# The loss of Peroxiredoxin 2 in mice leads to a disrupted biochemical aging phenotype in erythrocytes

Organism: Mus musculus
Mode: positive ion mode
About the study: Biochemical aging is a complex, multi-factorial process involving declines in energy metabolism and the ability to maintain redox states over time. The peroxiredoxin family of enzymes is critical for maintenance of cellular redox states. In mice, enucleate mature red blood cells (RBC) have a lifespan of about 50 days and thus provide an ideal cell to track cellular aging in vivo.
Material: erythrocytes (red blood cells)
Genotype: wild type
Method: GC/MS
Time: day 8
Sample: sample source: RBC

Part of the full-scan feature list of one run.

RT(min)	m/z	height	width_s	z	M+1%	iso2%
8.16	259.3	7.0e4	1	-	-	-
8.16	58.0	8.2e4	1	-	-	-
8.16	131.2	6.4e4	1	-	-	-
8.17	146.2	6.4e4	4	-	-	-
8.18	140.2	6.8e4	1	1	19	-
8.19	76.1	7.2e4	3	-	-	-
8.20	209.1	8.4e4	6	-	-	-
8.22	281.1	1.4e5	3	-	-	-
8.22	208.1	1.4e5	6	-	-	-
8.24	447.3	6.6e4	2	-	-	-
8.28	148.2	8.5e4	4	-	-	-
8.29	146.7	1.1e5	1	-	-	-
8.29	221.1	7.5e4	1	-	-	-
8.30	75.0	1.6e5	4	-	-	-
8.30	96.1	9.1e4	3	-	-	-
8.31	263.3	1.5e5	2	-	-	-
8.31	72.1	7.1e4	2	-	-	-
8.33	72.3	7.8e4	2	-	-	-
8.34	74.4	8.4e4	1	-	-	-
8.36	146.2	6.8e4	1	-	-	-
8.37	191.1	8.1e4	1	-	-	-
8.39	74.0	8.4e4	2	-	-	-
8.39	72.1	8.3e4	3	-	-	-
8.39	143.2	8.3e4	1	-	-	-
8.39	77.3	8.1e4	1	-	-	-
8.39	133.0	7.6e4	4	-	-	-
8.40	115.2	2.2e5	1	-	-	-
8.40	100.2	7.0e4	1	-	-	-
8.40	149.1	6.4e4	3	-	-	-
8.40	74.9	1.4e5	2	-	-	-
8.41	206.2	6.7e4	2	-	-	-
8.43	209.0	8.7e4	2	-	-	-
8.44	206.6	9.7e4	4	-	-	-
8.46	146.3	6.7e4	2	-	-	-
8.49	260.3	2.0e5	1	-	-	-
8.51	69.3	6.3e4	2	-	-	-
8.55	76.2	8.2e4	2	-	-	-
8.55	96.0	6.4e4	2	-	-	-
8.58	76.8	9.8e4	2	-	-	-
8.58	72.2	6.8e4	3	-	-	-
8.59	146.3	6.8e4	2	-	-	-
8.60	73.2	2.1e5	1	-	-	-
8.61	77.1	1.0e5	2	-	-	-
8.61	191.1	8.4e4	6	-	-	-
8.62	209.2	7.5e4	1	-	-	-
8.66	75.2	1.1e5	4	-	-	-
8.67	369.2	6.1e4	1	-	-	-
8.68	211.1	1.3e5	1	-	-	-
8.68	299.2	6.8e4	1	-	-	-
8.68	74.1	6.8e4	3	-	-	-
8.68	149.1	6.1e4	2	-	-	-
8.68	217.2	7.5e4	1	-	-	-
8.68	299.0	6.3e4	2	-	-	-
8.69	72.3	8.7e4	4	-	-	-
8.70	133.2	8.8e4	1	-	-	-
8.70	212.2	9.2e4	2	-	-	-
8.71	77.1	1.2e5	3	-	-	-
8.71	74.6	8.2e4	2	-	-	-
8.72	209.1	7.8e4	2	-	-	-
8.73	191.0	7.4e4	2	-	-	-
8.76	131.1	6.2e4	2	-	-	-
8.76	74.2	7.9e4	2	-	-	-
8.77	66.2	7.4e4	2	-	-	-
8.78	221.2	7.1e4	2	-	-	-
8.79	205.5	6.2e4	1	-	-	-
8.80	142.0	7.5e4	1	-	-	-
8.80	148.3	6.6e4	2	-	-	-
8.80	70.1	2.2e5	1	-	-	-
8.80	74.1	1.4e5	1	-	-	-
8.81	69.0	7.4e4	2	-	-	-
8.81	143.2	7.1e4	1	-	-	-
8.82	77.1	8.9e4	5	-	-	-
8.83	149.1	6.5e4	3	-	-	-
8.83	133.0	8.2e4	3	-	-	-
8.83	128.2	2.2e5	1	-	-	-
8.83	156.3	8.8e4	1	1	19	-
8.83	84.2	8.1e4	1	-	-	-
8.84	75.1	2.4e5	2	-	-	-
8.84	245.3	1.2e5	1	-	-	-
8.84	129.2	8.2e4	1	-	-	-
8.84	100.0	8.0e4	1	-	-	-
8.84	72.2	1.2e5	2	-	-	-
8.84	148.0	9.8e4	3	-	-	-
8.85	221.2	8.5e4	3	-	-	-
8.85	191.1	8.3e4	4	-	-	-
8.85	96.9	6.1e4	2	-	-	-
8.88	146.6	1.3e5	2	-	-	-
8.88	188.1	1.0e5	1	-	-	-
8.89	133.2	7.9e4	2	-	-	-
8.90	145.9	6.1e4	2	-	-	-
8.91	86.2	1.1e5	1	-	-	-
8.91	96.2	6.2e4	1	-	-	-
8.92	281.2	1.6e5	2	1	25	-
8.93	131.1	6.6e4	1	-	-	-
8.94	72.6	1.1e5	1	-	-	-
8.95	69.1	6.6e4	2	-	-	-
9.00	146.6	1.2e5	2	-	-	-
9.03	69.0	6.1e4	2	-	-	-
9.04	281.6	7.9e4	2	-	-	-
9.05	191.1	1.0e5	2	-	-	-
9.07	206.7	1.0e5	2	-	-	-
9.07	281.1	8.4e4	4	-	-	-
9.08	257.3	8.1e4	2	1	18	-
9.08	146.3	8.0e4	2	-	-	-
9.08	74.3	7.1e4	3	-	-	-
9.08	133.1	8.1e4	1	-	-	-
9.09	206.6	1.6e5	2	-	-	-
9.10	451.2	2.3e5	1	1	27	23
9.10	451.4	1.5e5	2	1	43	-
9.10	209.2	9.2e4	5	-	-	-
9.11	148.0	7.1e4	3	-	-	-
9.13	95.9	6.1e4	2	-	-	-
9.15	100.1	6.2e4	2	-	-	-
9.17	206.7	2.3e5	2	-	-	-
9.20	146.6	8.7e4	2	-	-	-
9.22	341.1	2.0e5	2	1	30	-
9.22	74.1	9.3e4	2	-	-	-
9.22	341.5	1.1e5	1	-	-	-
9.24	208.1	1.4e5	3	-	-	-
9.25	206.5	9.7e4	1	-	-	-
9.26	69.4	6.8e4	2	-	-	-
9.27	205.3	6.6e4	2	-	-	-
9.27	72.2	6.7e4	5	-	-	-
9.30	65.1	1.9e5	1	-	-	-
9.30	77.1	1.7e5	2	-	-	-
9.30	132.9	9.9e4	1	-	-	-
9.30	103.2	7.9e4	1	-	-	-
9.30	56.1	6.2e4	2	-	-	-
9.30	57.2	2.0e5	1	-	-	-
9.30	104.1	1.8e5	1	-	-	-
9.30	217.3	1.3e5	1	-	-	-
9.30	79.1	8.6e4	1	-	-	-
9.30	119.4	7.3e4	2	-	-	-
9.30	106.0	6.2e4	1	-	-	-
9.30	134.3	6.2e4	1	-	-	-
9.31	133.2	2.1e5	1	-	-	-
9.31	55.1	2.0e5	1	-	-	-
9.31	78.0	1.8e5	1	-	-	-
9.31	71.1	1.6e5	1	-	-	-
9.31	69.1	9.9e4	1	-	-	-
9.31	70.1	7.9e4	1	-	-	-
9.31	51.1	6.9e4	1	-	-	-
9.32	191.1	6.2e4	2	-	-	-
9.35	209.2	8.3e4	4	-	-	-
9.35	190.7	7.5e4	2	-	-	-
9.36	189.3	1.6e5	2	-	-	-
9.36	222.1	1.5e5	1	1	23	-
9.36	261.3	1.2e5	2	-	-	-
9.36	91.0	1.2e5	2	-	-	-
9.36	275.5	1.1e5	2	-	-	-
9.36	219.3	1.0e5	1	-	-	-
9.36	274.8	9.4e4	2	-	-	-
9.36	59.1	6.9e4	2	-	-	-
9.36	145.1	1.8e5	1	-	-	-
9.36	55.1	1.7e5	1	-	-	-
9.36	165.1	1.5e5	2	-	-	-
9.36	105.0	1.5e5	1	1	6	6
9.36	205.2	1.5e5	1	-	-	-
9.36	203.2	1.1e5	1	-	-	-
9.36	220.3	1.1e5	2	-	-	-
9.36	115.1	1.1e5	1	-	-	-
9.36	281.2	1.0e5	3	-	-	-
9.36	189.0	9.9e4	2	-	-	-
9.36	161.0	9.8e4	2	-	-	-
9.36	128.2	9.7e4	1	-	-	-
9.36	129.1	7.8e4	1	-	-	-
9.36	119.0	7.4e4	2	-	-	-
9.36	141.2	7.0e4	1	-	-	-
9.36	146.0	6.9e4	3	-	-	-
9.36	58.1	6.4e4	2	-	-	-
9.36	53.1	6.3e4	1	-	-	-
9.36	88.1	6.3e4	1	-	-	-
9.37	276.4	1.7e5	2	-	-	-
9.37	77.0	1.2e5	2	-	-	-
9.37	177.1	1.1e5	2	-	-	-
9.37	149.1	1.0e5	2	-	-	-
9.37	131.1	8.3e4	2	-	-	-
9.37	69.1	8.2e4	2	-	-	-
9.37	145.6	8.1e4	2	-	-	-
9.37	133.1	7.9e4	2	-	-	-
9.37	202.6	7.3e4	2	-	-	-
9.37	143.2	6.8e4	1	-	-	-
9.39	206.3	8.3e4	2	-	-	-
9.42	155.2	6.0e4	1	-	-	-
9.42	74.1	6.1e4	2	-	-	-
9.43	84.1	1.2e5	1	-	-	-
9.43	66.0	9.1e4	1	-	-	-
9.43	146.4	8.8e4	1	-	-	-
9.43	156.2	8.3e4	2	-	-	-
9.43	133.1	6.8e4	2	-	-	-
9.43	52.1	6.3e4	1	-	-	-
9.44	191.1	1.2e5	2	-	-	-
9.44	86.2	1.1e5	2	-	-	-
9.44	149.2	6.8e4	1	-	-	-
9.44	281.2	6.3e4	1	-	-	-
9.44	96.0	7.8e4	2	-	-	-
9.44	192.8	6.5e4	2	-	-	-
9.44	206.0	6.1e4	1	-	-	-
9.47	55.1	8.9e4	2	-	-	-
9.47	260.2	1.4e5	2	-	-	-
9.47	128.3	6.1e4	2	-	-	-
9.48	217.3	1.3e5	2	-	-	-
9.49	149.1	7.8e4	2	-	-	-
9.51	86.1	1.0e5	1	-	-	-
9.52	209.1	9.3e4	2	1	23	-
9.54	146.6	1.2e5	2	-	-	-
9.57	190.4	6.1e4	2	-	-	-
9.57	319.1	1.4e5	2	1	26	11
9.57	200.3	8.2e4	1	-	-	-
9.57	129.0	7.1e4	2	-	-	-
9.57	128.1	2.5e5	1	-	-	-
9.57	216.2	2.3e5	1	-	-	-
9.57	131.1	2.1e5	1	-	-	-
9.57	188.2	2.0e5	2	-	-	-
9.57	345.2	1.6e5	1	-	-	-
9.57	146.0	1.5e5	1	-	-	-
9.57	211.3	1.4e5	2	-	-	-
9.57	206.1	1.4e5	1	-	-	-
9.57	129.3	9.7e4	2	-	-	-
9.57	132.0	9.5e4	1	-	-	-
9.57	115.1	9.3e4	2	-	-	-
9.57	114.2	8.7e4	1	-	-	-
9.57	344.3	8.4e4	1	-	-	-
9.57	113.1	7.9e4	1	-	-	-
9.57	218.3	7.4e4	1	-	-	-
9.57	58.1	7.1e4	2	-	-	-
9.57	117.1	6.7e4	1	-	-	-
9.57	346.1	6.5e4	2	-	-	-
9.57	127.2	6.5e4	2	-	-	-
9.58	154.9	2.2e5	2	-	-	-
9.58	133.0	1.7e5	2	1	14	-
9.58	125.9	1.6e5	2	-	-	-
9.58	202.5	1.4e5	1	-	-	-
9.58	139.2	1.2e5	2	-	-	-
9.58	100.2	1.1e5	1	-	-	-
9.58	210.9	1.1e5	2	-	-	-
9.58	226.3	1.1e5	2	-	-	-
9.58	157.2	1.1e5	1	-	-	-
9.58	59.1	1.0e5	1	-	-	-
9.58	191.1	7.9e4	3	-	-	-
9.58	260.4	7.9e4	1	-	-	-
9.58	302.3	7.1e4	1	-	-	-
9.58	316.1	6.9e4	1	-	-	-
9.58	189.1	6.9e4	2	-	-	-
9.58	224.9	6.4e4	1	-	-	-
9.58	86.1	6.3e4	4	-	-	-
9.58	221.3	5.9e4	1	-	-	-
9.58	208.1	1.6e5	5	-	-	-
9.58	154.3	8.0e4	1	-	-	-
9.62	191.1	7.6e4	2	-	-	-
9.63	209.2	8.3e4	2	-	-	-
9.64	133.0	8.3e4	2	-	-	-
9.64	191.2	8.0e4	2	-	-	-
9.64	218.1	7.2e4	1	-	-	-
9.64	129.1	2.1e5	2	-	-	-
9.64	217.2	1.9e5	1	-	-	-
9.64	103.0	8.0e4	1	-	-	-
9.64	146.3	7.5e4	1	-	-	-
9.64	204.3	6.0e4	1	-	-	-
9.65	96.3	6.3e4	1	-	-	-
9.71	146.8	1.6e5	3	-	-	-
9.71	206.5	7.0e4	4	-	-	-
9.72	104.8	1.2e5	1	-	-	-
9.72	107.1	7.3e4	2	-	-	-
9.72	266.6	7.3e4	2	-	-	-
9.72	94.4	6.0e4	2	-	-	-
9.73	143.2	2.5e5	1	-	-	-
9.73	98.1	2.4e5	2	-	-	-
9.73	185.1	2.2e5	1	1	14	-
9.73	54.2	1.7e5	2	-	-	-
9.73	243.3	1.7e5	1	1	24	12
9.73	89.1	1.6e5	1	-	-	-
9.73	68.4	1.5e5	2	-	-	-
9.73	85.2	1.5e5	2	-	-	-
9.73	171.1	1.3e5	1	1	21	-
9.73	267.1	1.3e5	2	-	-	-
9.73	101.0	1.2e5	1	-	-	-
9.73	126.9	1.1e5	1	-	-	-
9.73	199.2	1.1e5	1	-	-	-
9.73	112.2	1.0e5	1	-	-	-
9.73	80.2	8.6e4	1	-	-	-
9.73	60.1	8.5e4	2	-	-	-
9.73	87.2	8.2e4	1	-	-	-
9.73	265.5	7.9e4	1	-	-	-
9.73	158.0	7.4e4	1	-	-	-
9.73	120.0	7.2e4	1	-	-	-
9.73	125.1	6.9e4	1	-	-	-
9.73	121.3	6.7e4	1	-	-	-
9.73	70.1	2.2e5	1	-	-	-
9.73	84.1	2.1e5	1	-	-	-
9.73	105.2	2.0e5	1	1	11	-
9.73	187.2	1.9e5	1	-	-	-
9.73	85.0	1.7e5	1	-	-	-
9.73	68.0	1.6e5	1	-	-	-
9.73	99.1	1.5e5	1	-	-	-
9.73	286.1	1.5e5	1	1	23	-
9.73	267.9	1.4e5	2	-	-	-
9.73	134.1	1.4e5	1	-	-	-
9.73	86.1	1.4e5	1	-	-	-
9.73	53.1	1.3e5	1	-	-	-
9.73	111.2	1.1e5	1	-	-	-
9.73	157.2	1.1e5	1	-	-	-
9.73	257.3	1.1e5	1	1	20	-
9.73	142.0	1.1e5	1	-	-	-
9.73	109.2	1.1e5	2	-	-	-
9.73	93.1	9.1e4	2	-	-	-
9.73	91.2	8.9e4	1	-	-	-
9.73	82.0	8.3e4	1	-	-	-
9.73	79.1	7.7e4	1	-	-	-
9.73	188.1	7.5e4	1	-	-	-
9.73	135.2	7.2e4	1	-	-	-
9.73	88.0	6.6e4	1	-	-	-
9.73	110.4	6.3e4	1	-	-	-
9.74	208.1	1.4e5	10	-	-	-
9.74	96.3	1.4e5	1	-	-	-
9.74	135.0	6.2e4	2	-	-	-
9.75	357.2	2.4e5	1	1	25	17
9.75	315.2	8.5e4	2	-	-	-
9.75	96.0	7.5e4	2	-	-	-
9.75	256.2	6.3e4	1	-	-	-
9.75	101.0	6.1e4	1	-	-	-
9.76	281.2	1.0e5	3	-	-	-
9.76	148.2	9.7e4	2	-	-	-
9.76	299.4	9.2e4	2	-	-	-
9.78	253.1	6.8e4	2	-	-	-
9.78	74.7	8.5e4	2	-	-	-
9.79	206.7	2.0e5	2	-	-	-
9.80	216.8	1.6e5	1	-	-	-
9.80	72.1	1.2e5	3	-	-	-
9.80	77.3	7.9e4	5	-	-	-
9.81	146.3	8.4e4	3	-	-	-
9.81	69.2	6.5e4	1	-	-	-
9.82	206.1	8.4e4	3	-	-	-
9.82	282.1	6.8e4	1	-	-	-
9.84	158.0	9.6e4	1	-	-	-
9.84	91.1	8.7e4	2	-	-	-
9.84	315.1	8.1e4	1	-	-	-
9.84	197.2	6.2e4	1	1	18	-
9.84	119.1	6.0e4	1	-	-	-
9.84	269.1	1.3e5	2	-	-	-
9.84	195.2	1.2e5	1	1	17	-
9.84	209.1	9.3e4	2	-	-	-
9.84	346.2	9.0e4	1	1	37	-
9.84	252.0	8.7e4	1	-	-	-
9.84	347.0	7.2e4	2	-	-	-
9.84	251.3	6.0e4	1	-	-	-
9.85	154.3	1.2e5	1	-	-	-
9.85	149.1	1.2e5	2	-	-	-
9.85	133.1	1.0e5	2	-	-	-
9.85	126.2	7.7e4	1	-	-	-
9.85	59.0	6.4e4	3	-	-	-
9.85	165.7	6.4e4	1	-	-	-
9.85	282.1	6.2e4	1	-	-	-
9.85	229.3	6.0e4	2	-	-	-
9.85	245.2	1.7e5	1	1	23	16
9.85	74.1	1.6e5	2	-	-	-
9.85	131.1	8.4e4	1	-	-	-
9.85	218.3	6.0e4	2	1	21	-
9.86	75.1	2.5e5	2	-	-	-
9.86	299.1	8.7e4	1	-	-	-
9.89	209.3	6.1e4	2	-	-	-
9.90	281.1	1.1e5	2	-	-	-
9.91	191.1	6.0e4	3	-	-	-
9.92	69.0	7.0e4	4	-	-	-
9.94	77.2	8.5e4	1	-	-	-
9.94	133.2	6.1e4	2	-	-	-
9.96	209.1	7.9e4	2	-	-	-
9.96	132.8	6.7e4	2	-	-	-
9.98	148.1	1.1e5	1	-	-	-
9.99	75.1	1.5e5	3	-	-	-
9.99	281.3	6.4e4	2	-	-	-
10.00	72.1	6.7e4	2	-	-	-
10.01	96.0	8.7e4	1	-	-	-
10.01	206.6	1.5e5	2	-	-	-
10.03	386.4	6.7e4	1	-	-	-
10.03	69.2	6.2e4	3	-	-	-
10.04	130.2	1.7e5	2	-	-	-
10.04	459.2	1.6e5	1	1	30	15
10.04	143.0	1.2e5	1	-	-	-
10.04	223.7	1.2e5	2	-	-	-
10.04	196.1	9.9e4	2	-	-	-
10.04	341.2	9.7e4	1	-	-	-
10.04	317.2	7.0e4	1	-	-	-
10.04	193.1	6.4e4	1	-	-	-
10.04	282.4	6.4e4	4	-	-	-
10.04	285.1	6.3e4	2	-	-	-
10.04	181.1	6.1e4	1	-	-	-
10.04	315.2	2.0e5	1	-	-	-
10.04	91.1	1.9e5	1	-	-	-
10.04	212.1	1.9e5	1	-	-	-
10.04	203.1	1.4e5	1	-	-	-
10.04	116.0	1.4e5	2	-	-	-
10.04	145.1	1.3e5	2	-	-	-
10.04	213.0	1.3e5	2	-	-	-
10.04	86.1	1.3e5	1	-	-	-
10.04	214.4	1.2e5	2	-	-	-
10.04	328.2	1.2e5	2	-	-	-
10.04	70.0	1.2e5	1	-	-	-
10.04	209.1	1.2e5	3	-	-	-
10.04	238.1	1.1e5	1	-	-	-
